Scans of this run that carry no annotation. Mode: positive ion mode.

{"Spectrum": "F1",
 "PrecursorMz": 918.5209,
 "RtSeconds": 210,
 "peaks": [[178.1188, 100], [224.1338, 61], [391.2578, 36], [515.9272, 50], [677.9636, 73], [789.9872, 59], [918.5252, 51]]}

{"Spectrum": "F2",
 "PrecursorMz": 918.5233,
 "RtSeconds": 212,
 "peaks": [[178.1245, 100], [337.2334, 55], [391.2616, 78], [392.2571, 42], [419.2535, 43], [545.9410, 36], [565.9586, 80], [663.3777, 55], [677.9795, 67], [790.0170, 74], [790.9903, 38], [833.9703, 52], [918.5119, 87]]}

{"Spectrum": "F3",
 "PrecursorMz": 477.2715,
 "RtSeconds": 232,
 "peaks": [[169.0227, 7], [318.2115, 6], [327.1714, 7], [343.2012, 13], [437.2359, 7], [477.2715, 100]]}

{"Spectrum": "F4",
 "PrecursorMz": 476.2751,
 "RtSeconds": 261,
 "peaks": [[136.0781, 10], [154.1103, 7], [166.1122, 7], [168.0989, 26], [169.1093, 10], [185.1283, 13], [248.1331, 12], [250.1290, 6], [311.1811, 7], [321.2176, 65], [322.2171, 19], [339.2242, 6], [340.1866, 8], [343.1996, 100], [344.2039, 17], [377.1683, 7], [457.3083, 15], [458.3067, 7]]}

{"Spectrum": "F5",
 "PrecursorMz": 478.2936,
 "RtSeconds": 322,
 "peaks": [[134.0544, 11], [136.0734, 12], [168.0990, 15], [185.1283, 13], [305.2260, 8], [321.2196, 28], [323.2319, 33], [324.2294, 7], [343.1964, 87], [345.2158, 100], [346.2192, 10], [459.3380, 11], [473.7026, 12], [478.2962, 27]]}

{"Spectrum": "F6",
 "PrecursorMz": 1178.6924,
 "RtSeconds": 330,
 "peaks": [[481.1524, 6], [481.3038, 10], [482.3181, 4], [720.1739, 3], [720.2689, 4], [720.3759, 100], [721.3770, 54], [722.3859, 7], [723.3871, 5]]}

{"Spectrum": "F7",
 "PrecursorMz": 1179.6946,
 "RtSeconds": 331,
 "peaks": [[481.3060, 10], [482.3069, 7], [720.2991, 5], [720.3766, 100], [721.3803, 34], [722.3723, 22], [723.3884, 4]]}

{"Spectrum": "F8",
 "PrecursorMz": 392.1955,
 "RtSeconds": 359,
 "peaks": [[138.0473, 6], [303.8651, 10], [373.2130, 5], [392.1946, 100]]}

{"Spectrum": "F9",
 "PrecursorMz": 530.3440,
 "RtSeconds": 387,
 "peaks": [[161.0893, 1], [165.0871, 2], [166.0788, 2], [178.1227, 1], [292.1457, 1], [306.2003, 4], [346.1864, 1], [385.2911, 3], [396.2432, 2], [410.2659, 3], [412.2620, 2], [427.2535, 2], [428.2710, 4], [442.2897, 11], [443.2961, 5], [460.1180, 2], [460.3045, 2], [530.3436, 100]]}

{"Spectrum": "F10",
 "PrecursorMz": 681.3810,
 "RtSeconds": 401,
 "peaks": [[111.0476, 2], [169.0485, 3], [197.0798, 4], [215.0871, 7], [251.1282, 6], [252.1292, 2], [257.1637, 3], [279.1585, 5], [280.1496, 3], [382.2208, 2], [425.2144, 31], [426.2169, 13], [439.2249, 2], [507.2914, 14], [508.2940, 4], [509.3084, 4], [679.4226, 4], [681.3824, 100]]}

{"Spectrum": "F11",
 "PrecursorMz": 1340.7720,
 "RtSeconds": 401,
 "peaks": [[250.0977, 10], [637.1523, 8], [681.3810, 100], [681.5369, 8], [682.2695, 5], [682.3920, 33], [683.3880, 16]]}

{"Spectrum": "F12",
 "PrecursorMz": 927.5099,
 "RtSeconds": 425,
 "peaks": [[341.1729, 6], [402.2316, 5], [402.2924, 19], [403.3110, 10], [438.1431, 5], [438.2740, 100], [439.1210, 5], [439.2044, 8], [439.2784, 58], [440.2707, 38], [441.2712, 13], [474.2497, 58], [475.2516, 15], [476.2494, 37], [477.2528, 13], [478.2440, 6], [478.2990, 6], [923.0200, 9]]}

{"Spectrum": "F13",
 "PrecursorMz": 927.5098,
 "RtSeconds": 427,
 "peaks": [[161.8611, 4], [332.1765, 4], [341.1761, 4], [402.2949, 14], [403.2955, 8], [438.2735, 100], [439.2768, 26], [440.2726, 33], [441.2772, 6], [474.1373, 3], [474.2514, 74], [474.3354, 3], [475.2560, 25], [476.2481, 57], [477.2474, 13], [478.2473, 7], [479.2534, 9], [924.0054, 3]]}

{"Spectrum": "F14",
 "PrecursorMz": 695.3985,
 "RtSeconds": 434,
 "peaks": [[197.0763, 1], [215.0883, 2], [265.1400, 4], [279.1563, 9], [280.1589, 1], [439.2303, 34], [440.2328, 8], [441.2338, 2], [521.3061, 4], [522.3095, 1], [695.3978, 100]]}

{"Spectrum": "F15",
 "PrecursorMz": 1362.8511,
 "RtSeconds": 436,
 "peaks": [[143.0699, 4], [175.0967, 3], [257.1749, 4], [499.3254, 5], [673.4132, 10], [674.4201, 3], [695.3989, 100], [696.4005, 16]]}

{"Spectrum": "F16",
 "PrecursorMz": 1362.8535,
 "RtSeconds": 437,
 "peaks": [[143.0698, 3], [175.0942, 4], [243.1608, 3], [257.1729, 3], [499.3239, 3], [673.4101, 4], [695.3969, 100], [696.4006, 16]]}

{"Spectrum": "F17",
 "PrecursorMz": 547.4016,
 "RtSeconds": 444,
 "peaks": [[157.1004, 5], [283.1116, 5], [293.1747, 20], [294.1812, 6], [311.1875, 77], [312.1887, 21], [313.2271, 5], [315.1455, 4], [329.1973, 100], [330.2012, 17], [331.2332, 8], [353.1756, 4], [478.2336, 4], [491.2377, 6], [521.2633, 6], [522.2772, 6], [523.2734, 5], [547.4047, 20]]}

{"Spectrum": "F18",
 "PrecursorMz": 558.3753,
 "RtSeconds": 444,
 "peaks": [[269.0870, 6], [300.1957, 6], [301.2029, 5], [306.1467, 6], [306.2019, 5], [309.1537, 7], [325.1392, 6], [412.2842, 6], [428.2687, 8], [443.2963, 8], [550.7508, 8], [558.3754, 100]]}

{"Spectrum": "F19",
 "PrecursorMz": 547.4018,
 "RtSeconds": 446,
 "peaks": [[201.1483, 4], [251.1155, 3], [293.1780, 24], [294.1776, 11], [311.1876, 59], [312.1913, 17], [329.1986, 100], [330.2005, 16], [352.2119, 4], [420.2393, 4], [436.2611, 3], [460.2186, 3], [463.2121, 5], [475.2505, 4], [477.2625, 3], [503.2583, 3], [522.2786, 4], [547.4061, 18]]}

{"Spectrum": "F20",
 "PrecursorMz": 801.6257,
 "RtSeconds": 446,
 "peaks": [[96.0524, 4], [293.1232, 4], [293.1781, 25], [294.1811, 5], [311.0947, 3], [311.1263, 3], [311.1885, 76], [312.1892, 12], [329.1353, 3], [329.1989, 100], [329.2679, 2], [330.2031, 15], [331.2051, 6], [547.4025, 88], [548.4055, 28], [549.4081, 7], [550.4116, 6], [565.4124, 2]]}

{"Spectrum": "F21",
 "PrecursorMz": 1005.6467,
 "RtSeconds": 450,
 "peaks": [[333.2227, 8], [422.2463, 7], [593.2409, 7], [673.4072, 5], [695.2977, 9], [695.3350, 8], [695.3946, 100], [695.8246, 7], [696.3991, 41], [697.4037, 14]]}

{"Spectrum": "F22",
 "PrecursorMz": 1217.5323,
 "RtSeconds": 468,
 "peaks": [[531.2282, 3], [559.2249, 2], [560.2293, 3], [591.1826, 3], [591.2544, 11], [592.2606, 6], [608.2530, 2], [609.1817, 4], [609.2705, 100], [610.2726, 49], [611.2711, 11], [612.2772, 3]]}

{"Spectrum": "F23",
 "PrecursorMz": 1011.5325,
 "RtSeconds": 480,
 "peaks": [[362.3050, 4], [398.2806, 57], [399.2864, 19], [400.2775, 20], [401.2840, 6], [434.2545, 7], [438.2388, 3], [444.3076, 8], [480.2835, 84], [481.2881, 29], [482.2824, 30], [483.2849, 7], [484.2883, 2], [516.2603, 100], [517.2643, 26], [518.2583, 60], [519.2599, 20], [520.2584, 10]]}

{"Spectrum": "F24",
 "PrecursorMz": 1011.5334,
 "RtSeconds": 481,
 "peaks": [[362.3036, 3], [398.2049, 3], [398.2816, 62], [399.2845, 14], [400.2778, 26], [401.2809, 4], [434.2560, 4], [436.2510, 3], [480.2851, 100], [481.2871, 29], [482.2826, 22], [483.2838, 11], [516.2615, 89], [517.2639, 33], [518.2581, 61], [519.2597, 18], [520.2576, 11], [521.2602, 4]]}

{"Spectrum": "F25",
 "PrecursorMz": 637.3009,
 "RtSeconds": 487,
 "peaks": [[448.1874, 9], [475.2043, 6], [477.2305, 9], [477.2607, 12], [516.2401, 9], [521.2466, 5], [522.2237, 6], [532.2449, 8], [534.2653, 5], [536.2354, 5], [536.2787, 6], [550.2531, 6], [551.2642, 100], [552.2689, 51], [553.2736, 14], [559.2324, 18], [577.2449, 5], [637.3014, 90]]}

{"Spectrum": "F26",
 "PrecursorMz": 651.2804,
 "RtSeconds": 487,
 "peaks": [[477.2394, 6], [488.2156, 6], [491.2074, 40], [492.2152, 14], [493.2533, 9], [494.2624, 8], [501.2215, 7], [502.2267, 7], [504.2403, 7], [519.2408, 10], [521.2496, 7], [536.2418, 17], [537.2448, 43], [538.2515, 10], [563.2257, 10], [565.2437, 13], [609.2368, 11], [651.2789, 100]]}

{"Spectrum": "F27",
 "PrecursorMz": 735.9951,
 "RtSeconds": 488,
 "peaks": [[117.0909, 19], [131.0684, 25], [133.0850, 100], [177.1086, 24], [178.1117, 16], [221.1384, 24], [225.2582, 17], [265.1613, 31], [313.3083, 22], [327.2000, 17], [357.3394, 15], [377.2097, 47], [378.2176, 16], [399.2650, 16], [724.9959, 15], [733.5188, 30], [734.0116, 24], [735.9955, 93]]}

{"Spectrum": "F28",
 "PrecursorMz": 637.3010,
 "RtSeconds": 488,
 "peaks": [[477.2264, 7], [477.2552, 7], [478.2268, 4], [489.2686, 4], [491.2433, 4], [505.2484, 3], [515.2391, 4], [522.2232, 5], [531.2383, 8], [532.2382, 6], [533.2478, 6], [534.2524, 4], [550.2585, 9], [551.2642, 100], [552.2679, 29], [553.2758, 7], [559.2323, 6], [637.3018, 59]]}

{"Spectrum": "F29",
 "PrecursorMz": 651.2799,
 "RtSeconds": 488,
 "peaks": [[475.2409, 5], [476.2494, 6], [491.2081, 43], [492.2123, 24], [493.2130, 10], [493.2496, 10], [504.2365, 10], [519.2374, 9], [521.2579, 10], [522.2597, 8], [536.2421, 14], [537.2451, 39], [538.2535, 13], [547.2284, 6], [563.2244, 19], [565.2510, 11], [609.2350, 8], [651.2784, 100]]}

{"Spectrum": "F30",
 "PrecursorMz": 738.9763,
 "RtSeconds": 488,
 "peaks": [[133.0834, 17], [134.0844, 11], [144.0741, 18], [175.0904, 14], [177.1128, 31], [232.1223, 11], [289.1609, 11], [313.3083, 12], [314.3084, 15], [331.1719, 10], [421.2445, 17], [499.3752, 10], [608.4627, 13], [735.9998, 30], [736.4922, 62], [736.7749, 10], [736.9945, 20], [738.9721, 100]]}

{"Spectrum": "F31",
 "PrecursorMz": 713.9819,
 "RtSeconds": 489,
 "peaks": [[102.0693, 27], [117.0889, 27], [131.0715, 17], [133.0848, 100], [177.1131, 76], [188.1021, 18], [221.1376, 18], [283.1704, 27], [331.1737, 21], [333.1851, 35], [377.2121, 23], [378.2152, 17], [421.2368, 29], [441.3190, 16], [703.4767, 24], [711.5029, 47], [712.0090, 64], [713.9833, 97]]}

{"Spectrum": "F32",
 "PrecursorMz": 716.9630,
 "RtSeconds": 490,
 "peaks": [[111.1137, 7], [117.0907, 9], [133.0854, 11], [166.0839, 8], [177.1103, 23], [221.1402, 12], [222.1406, 9], [313.3072, 15], [333.1841, 11], [341.0732, 7], [353.1870, 8], [377.2122, 12], [473.9365, 7], [705.4180, 7], [713.9746, 31], [714.4849, 51], [714.9894, 19], [716.9610, 100]]}

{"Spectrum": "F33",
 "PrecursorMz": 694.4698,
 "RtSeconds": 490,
 "peaks": [[133.0871, 50], [144.0788, 36], [157.0880, 22], [177.1103, 78], [188.1056, 23], [199.1173, 18], [221.1370, 17], [269.2852, 18], [289.1566, 22], [313.3099, 23], [333.1920, 25], [357.3344, 40], [419.2206, 19], [421.2379, 19], [635.3737, 22], [691.9701, 100], [692.4734, 80], [692.9684, 80]]}

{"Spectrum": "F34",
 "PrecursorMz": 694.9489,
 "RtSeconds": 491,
 "peaks": [[133.0848, 19], [144.0775, 10], [145.0790, 6], [175.0975, 8], [177.1124, 16], [221.1350, 14], [283.1700, 12], [377.2078, 8], [378.2461, 6], [384.7262, 7], [421.2485, 9], [424.2494, 6], [691.8981, 9], [691.9690, 33], [692.4116, 8], [692.4655, 33], [692.9746, 15], [694.9480, 100]]}

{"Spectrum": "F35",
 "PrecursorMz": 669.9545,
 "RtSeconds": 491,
 "peaks": [[133.0846, 100], [144.0733, 27], [151.1205, 16], [166.0885, 19], [177.1108, 58], [221.1362, 21], [225.2522, 18], [283.1729, 27], [333.1775, 19], [399.2628, 18], [421.2428, 18], [463.2484, 18], [661.4399, 24], [661.9629, 19], [667.4807, 45], [667.9738, 21], [668.0242, 18], [669.9508, 59]]}

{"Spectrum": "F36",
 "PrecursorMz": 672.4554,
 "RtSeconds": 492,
 "peaks": [[133.0842, 31], [134.0918, 12], [175.0923, 12], [177.1121, 22], [265.1601, 19], [269.2764, 13], [283.1709, 15], [313.3116, 14], [333.1872, 15], [357.3318, 15], [377.2123, 17], [421.2423, 20], [427.2943, 12], [465.2672, 16], [657.3611, 12], [661.9513, 13], [669.9539, 50], [670.4547, 100]]}

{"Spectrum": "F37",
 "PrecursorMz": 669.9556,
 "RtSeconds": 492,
 "peaks": [[133.0849, 65], [177.1118, 45], [178.1143, 11], [221.1397, 25], [283.1758, 26], [289.1614, 11], [309.1873, 12], [333.1857, 26], [357.3318, 16], [419.2248, 11], [421.2406, 17], [658.9600, 12], [659.4600, 13], [661.9457, 14], [667.4741, 31], [667.9786, 43], [668.3066, 12], [669.9533, 100]]}

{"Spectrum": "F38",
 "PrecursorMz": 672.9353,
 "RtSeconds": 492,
 "peaks": [[131.0681, 11], [133.0851, 11], [134.0884, 8], [144.0773, 12], [289.1652, 9], [313.3094, 10], [331.1784, 12], [333.1869, 12], [377.2131, 12], [421.2413, 15], [429.2767, 10], [549.3078, 10], [661.4360, 9], [669.9579, 52], [670.4557, 23], [670.9521, 16], [671.4345, 9], [672.9356, 100]]}

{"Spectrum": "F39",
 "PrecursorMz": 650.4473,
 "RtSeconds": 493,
 "peaks": [[133.0852, 43], [134.0912, 19], [177.1124, 47], [199.0899, 19], [221.1373, 24], [283.1741, 29], [333.1849, 24], [347.1826, 35], [366.2611, 19], [377.2091, 29], [384.2382, 22], [491.2008, 28], [500.3546, 20], [537.2439, 19], [549.2466, 25], [647.9426, 79], [648.4442, 100], [648.9457, 40]]}

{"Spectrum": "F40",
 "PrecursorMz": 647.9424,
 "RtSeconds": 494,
 "peaks": [[133.0861, 70], [177.1121, 44], [221.1342, 33], [283.1697, 19], [313.3053, 15], [331.1763, 14], [333.1898, 40], [377.2102, 26], [378.2151, 16], [421.2382, 32], [435.2139, 14], [485.3392, 15], [637.4462, 17], [639.4294, 19], [639.9203, 14], [645.4575, 30], [645.9628, 36], [647.9418, 100]]}

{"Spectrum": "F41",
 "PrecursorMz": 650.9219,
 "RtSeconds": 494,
 "peaks": [[131.0760, 6], [133.0853, 35], [177.0669, 6], [177.1115, 16], [283.1854, 8], [333.1849, 7], [347.1863, 6], [353.2206, 6], [419.2232, 6], [421.2393, 7], [537.2401, 8], [547.2421, 7], [563.2394, 7], [565.2512, 8], [647.9413, 44], [648.4469, 17], [648.9491, 22], [650.9196, 100]]}

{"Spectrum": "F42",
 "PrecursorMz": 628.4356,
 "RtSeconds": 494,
 "peaks": [[117.0878, 22], [133.0851, 50], [175.0982, 19], [177.1112, 62], [221.1368, 19], [265.1653, 25], [287.1785, 19], [313.3090, 37], [333.1855, 22], [357.3284, 22], [358.3465, 22], [377.2122, 21], [421.2373, 33], [463.2498, 30], [507.2651, 23], [617.4202, 41], [625.9258, 74], [626.4290, 100]]}

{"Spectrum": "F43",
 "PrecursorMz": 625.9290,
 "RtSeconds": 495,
 "peaks": [[133.0852, 47], [134.0872, 13], [144.0771, 17], [177.1095, 58], [221.1373, 12], [283.1735, 18], [313.3089, 15], [333.1870, 26], [357.3346, 13], [377.2125, 20], [385.2567, 11], [614.9457, 12], [615.4411, 11], [617.4263, 19], [623.4532, 27], [623.9034, 16], [623.9481, 14], [625.9271, 100]]}

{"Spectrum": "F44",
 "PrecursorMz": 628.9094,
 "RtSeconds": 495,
 "peaks": [[133.0839, 14], [144.0772, 10], [146.0954, 6], [177.1108, 17], [178.1219, 6], [179.1212, 7], [276.1484, 11], [313.3077, 7], [333.1818, 8], [391.2166, 10], [421.2360, 13], [594.2320, 6], [617.4094, 10], [617.9091, 7], [625.9308, 30], [626.4230, 31], [626.9327, 16], [628.9096, 100]]}

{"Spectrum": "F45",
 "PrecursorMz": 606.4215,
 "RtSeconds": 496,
 "peaks": [[133.0842, 99], [177.1083, 100], [221.1409, 42], [232.1342, 26], [276.1622, 25], [278.2206, 33], [283.1792, 36], [313.3034, 52], [314.3094, 26], [320.1749, 25], [357.3180, 31], [377.2127, 34], [421.2416, 30], [441.3088, 29], [569.3285, 27], [603.9106, 100], [604.4180, 92], [604.9073, 36]]}

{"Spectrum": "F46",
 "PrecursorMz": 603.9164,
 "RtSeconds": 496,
 "peaks": [[133.0671, 25], [133.0867, 75], [177.1105, 99], [254.1372, 31], [276.1487, 47], [283.1773, 51], [289.1650, 26], [309.1870, 24], [313.3063, 39], [333.1908, 26], [357.3352, 40], [399.2690, 27], [485.3462, 28], [569.3198, 33], [595.4006, 57], [601.4296, 43], [601.9436, 51], [603.9135, 100]]}

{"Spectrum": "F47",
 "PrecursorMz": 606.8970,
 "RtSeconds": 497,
 "peaks": [[133.0865, 11], [144.0759, 12], [166.0857, 7], [177.1145, 25], [205.1536, 7], [313.3083, 8], [327.1939, 9], [331.1709, 8], [333.1940, 10], [357.3322, 7], [377.2128, 7], [419.2245, 12], [550.2672, 8], [603.9207, 23], [603.9785, 7], [604.4211, 14], [604.9188, 12], [606.8969, 100]]}

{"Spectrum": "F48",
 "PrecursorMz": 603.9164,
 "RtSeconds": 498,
 "peaks": [[105.9380, 37], [133.0647, 37], [133.0880, 100], [134.1005, 32], [144.0775, 63], [177.1122, 75], [195.1191, 33], [243.1225, 33], [265.1623, 28], [377.2119, 31], [463.2584, 34], [465.2691, 38], [499.3528, 36], [592.9371, 44], [595.4116, 42], [595.9007, 43], [601.4367, 64], [603.9146, 96]]}

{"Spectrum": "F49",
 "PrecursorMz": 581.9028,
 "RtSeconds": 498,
 "peaks": [[117.0891, 23], [133.0843, 88], [175.0913, 25], [177.1121, 100], [243.1485, 27], [289.1615, 30], [313.3081, 24], [333.1819, 25], [353.2153, 22], [357.3295, 24], [377.2105, 35], [378.2170, 29], [421.2378, 24], [461.2622, 27], [573.3882, 96], [573.8917, 30], [579.9272, 52], [581.8998, 95]]}

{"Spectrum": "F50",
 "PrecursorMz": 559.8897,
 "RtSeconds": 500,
 "peaks": [[133.0866, 56], [177.1118, 71], [221.1350, 24], [265.1606, 34], [283.1709, 21], [289.1621, 34], [333.1853, 27], [357.3292, 22], [377.2115, 25], [428.7565, 22], [525.2830, 33], [548.8940, 36], [551.3784, 48], [551.8804, 39], [552.8845, 22], [557.2488, 100], [558.2507, 34], [559.8861, 71]]}

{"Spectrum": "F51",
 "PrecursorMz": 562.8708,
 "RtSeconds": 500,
 "peaks": [[133.0865, 27], [135.1146, 8], [177.1098, 13], [188.1008, 12], [283.1703, 9], [313.3132, 10], [327.2077, 14], [357.3241, 10], [421.2343, 8], [422.2481, 9], [439.2578, 8], [479.2484, 12], [551.8819, 12], [552.3798, 11], [559.8843, 10], [560.3915, 22], [560.8961, 10], [562.8680, 100]]}

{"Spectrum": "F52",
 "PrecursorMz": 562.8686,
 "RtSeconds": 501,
 "peaks": [[131.0280, 14], [144.0757, 30], [153.1666, 15], [166.0889, 13], [177.1114, 23], [219.1263, 12], [221.1354, 14], [239.1532, 17], [278.1342, 12], [331.1680, 13], [421.2332, 12], [439.2488, 14], [500.3589, 17], [545.4684, 12], [551.8828, 16], [559.8883, 34], [560.3902, 19], [562.8677, 100]]}

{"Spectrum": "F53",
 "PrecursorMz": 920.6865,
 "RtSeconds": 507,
 "peaks": [[113.1317, 31], [117.0907, 19], [133.0881, 34], [155.1720, 28], [723.5318, 28], [789.9915, 34], [918.5144, 26], [920.6882, 100]]}

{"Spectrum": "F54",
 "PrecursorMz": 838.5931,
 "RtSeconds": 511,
 "peaks": [[508.2421, 9], [834.6355, 11], [838.5939, 100]]}

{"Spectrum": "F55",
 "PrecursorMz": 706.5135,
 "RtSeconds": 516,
 "peaks": [[171.1001, 9], [702.5305, 9], [703.4944, 7], [706.5128, 100]]}

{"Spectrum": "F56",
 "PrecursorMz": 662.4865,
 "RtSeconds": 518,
 "peaks": [[226.1268, 12], [501.2597, 12], [659.2808, 11], [660.4200, 8], [662.4884, 100]]}

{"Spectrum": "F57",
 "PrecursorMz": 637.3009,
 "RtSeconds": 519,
 "peaks": [[240.0997, 7], [448.1855, 11], [461.2207, 7], [462.2058, 7], [477.2610, 20], [485.2501, 7], [503.2505, 13], [522.2231, 7], [531.2404, 11], [533.2571, 7], [535.2768, 14], [551.2643, 100], [552.2662, 64], [553.2748, 17], [559.2340, 10], [577.2249, 8], [595.2668, 8], [637.3018, 64]]}

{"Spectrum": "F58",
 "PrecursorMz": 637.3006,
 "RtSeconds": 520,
 "peaks": [[239.1592, 10], [461.2309, 9], [462.2132, 10], [476.2152, 8], [477.2617, 12], [478.2435, 12], [485.2306, 9], [491.2027, 9], [522.2230, 9], [524.2836, 8], [532.2391, 9], [533.2466, 16], [550.2556, 10], [551.2630, 100], [552.2693, 51], [553.2718, 15], [560.2305, 12], [637.2977, 99]]}

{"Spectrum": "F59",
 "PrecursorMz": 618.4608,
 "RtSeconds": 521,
 "peaks": [[121.0651, 12], [349.1901, 12], [447.2107, 13], [517.2513, 8], [535.1768, 12], [535.2651, 58], [536.2793, 13], [618.4622, 100]]}

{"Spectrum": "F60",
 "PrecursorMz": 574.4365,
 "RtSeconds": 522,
 "peaks": [[391.1868, 13], [574.4351, 100]]}

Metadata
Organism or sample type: Alcyonacea (coral)
Mass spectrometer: maXis 4G
Preparation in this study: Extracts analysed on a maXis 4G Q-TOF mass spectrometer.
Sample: method: maXis 4G, LC-MS/MS; material: coral extract
Study: SIO coral
